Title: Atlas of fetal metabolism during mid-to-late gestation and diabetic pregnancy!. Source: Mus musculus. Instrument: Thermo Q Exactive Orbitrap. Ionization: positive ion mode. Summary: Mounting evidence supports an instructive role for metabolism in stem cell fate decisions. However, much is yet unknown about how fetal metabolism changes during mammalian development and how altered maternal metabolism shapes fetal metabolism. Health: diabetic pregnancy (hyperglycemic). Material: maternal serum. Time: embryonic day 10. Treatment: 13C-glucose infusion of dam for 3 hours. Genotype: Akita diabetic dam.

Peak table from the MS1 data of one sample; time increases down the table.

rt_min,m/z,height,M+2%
14.86,187.0961,5.4e3,-
14.86,104.0825,5.0e3,-
14.92,373.9437,1.1e4,-
14.92,291.0677,7.1e3,-
14.92,179.9903,5.4e3,-
14.92,135.0802,5.3e3,-
14.92,321.9120,5.2e3,-
14.97,274.0561,2.3e4,-
14.97,251.9774,1.9e4,-
15.03,212.0903,5.1e4,-
15.03,370.9808,1.2e4,-
15.03,221.0227,1.2e4,-
15.03,277.9566,1.1e4,-
15.03,240.0473,8.5e3,-
15.03,187.1323,5.8e3,-
15.03,314.0002,5.7e3,-
15.03,282.9720,4.3e3,-
15.09,212.1753,3.5e4,-
15.09,164.0914,1.8e4,-
15.09,375.9359,1.7e4,-
15.09,325.9594,9.8e3,-
15.09,314.9964,6.1e3,-
15.09,181.1218,5.1e3,-
15.14,269.0033,9.8e3,-
15.14,278.0111,4.6e3,-
15.21,142.0515,1.1e4,-
15.21,331.9431,5.7e3,-
15.21,206.1020,4.7e3,-
15.27,203.0522,4.8e4,-
15.27,198.0005,3.3e4,-
15.27,346.9806,2.4e4,-
15.27,257.1519,2.0e4,-
15.27,173.0165,1.4e4,-
15.27,378.8992,1.3e4,-
15.27,124.0038,1.1e4,-
15.27,267.9757,1.1e4,-
15.27,117.0699,1.0e4,-
15.27,102.0131,7.0e3,-
15.27,115.0947,6.8e3,-
15.27,157.0856,6.8e3,-
15.27,237.9868,6.7e3,-
15.27,432.8861,5.8e3,-
15.27,113.0710,5.6e3,-
15.27,313.9538,4.6e3,-
15.27,279.0924,4.4e3,-
15.32,143.0393,1.3e5,-
15.32,197.0164,5.6e4,-
15.32,250.9934,2.8e4,-
15.32,274.9931,2.4e4,-
15.32,351.9361,2.3e4,-
15.32,174.0006,1.7e4,-
15.32,212.0807,1.3e4,-
15.32,437.9236,1.3e4,-
15.32,221.0165,1.3e4,-
15.32,403.9365,1.2e4,-
15.32,201.1591,9.7e3,-
15.32,239.9637,9.7e3,-
15.32,173.0805,9.6e3,-
15.32,259.9620,9.0e3,-
15.32,212.1134,8.6e3,-
15.32,245.0189,8.0e3,-
15.32,183.1013,6.9e3,-
15.32,195.9737,6.8e3,-
15.32,294.0243,6.8e3,-
15.32,155.9898,5.7e3,-
15.32,186.1234,5.7e3,-
15.32,260.9967,5.6e3,-
15.32,104.0425,5.4e3,-
15.32,188.0914,4.8e3,-
15.32,459.9057,4.4e3,-
15.39,223.9859,1.7e4,30
15.39,247.9823,1.7e4,-
15.39,281.9695,6.2e3,-
15.39,199.9795,5.8e3,-
15.39,454.8681,5.1e3,-
15.44,212.0862,3.1e4,-
15.44,212.0589,3.0e4,-
15.44,212.0148,2.9e4,-
15.44,212.1784,2.3e4,-
15.44,233.9670,1.4e4,-
15.44,203.9930,8.6e3,-
15.44,337.9395,8.4e3,-
15.44,452.8794,7.1e3,-
15.44,437.8980,7.1e3,-
15.44,117.0910,6.3e3,-
15.44,113.0962,5.5e3,-
15.44,187.0959,5.1e3,-
15.44,198.1485,4.3e3,-
15.44,136.1118,3.8e3,-
15.50,216.0475,7.8e3,-
15.50,289.9573,7.4e3,-
15.50,156.0023,5.1e3,-
15.50,139.0750,4.3e3,-
15.56,274.9431,1.3e4,-
15.56,96.9575,7.2e3,-
15.61,122.0062,7.8e4,-
15.61,297.9592,2.7e4,-
15.61,300.9220,8.4e3,-
15.61,340.0278,7.5e3,-
15.61,111.0806,5.8e3,-
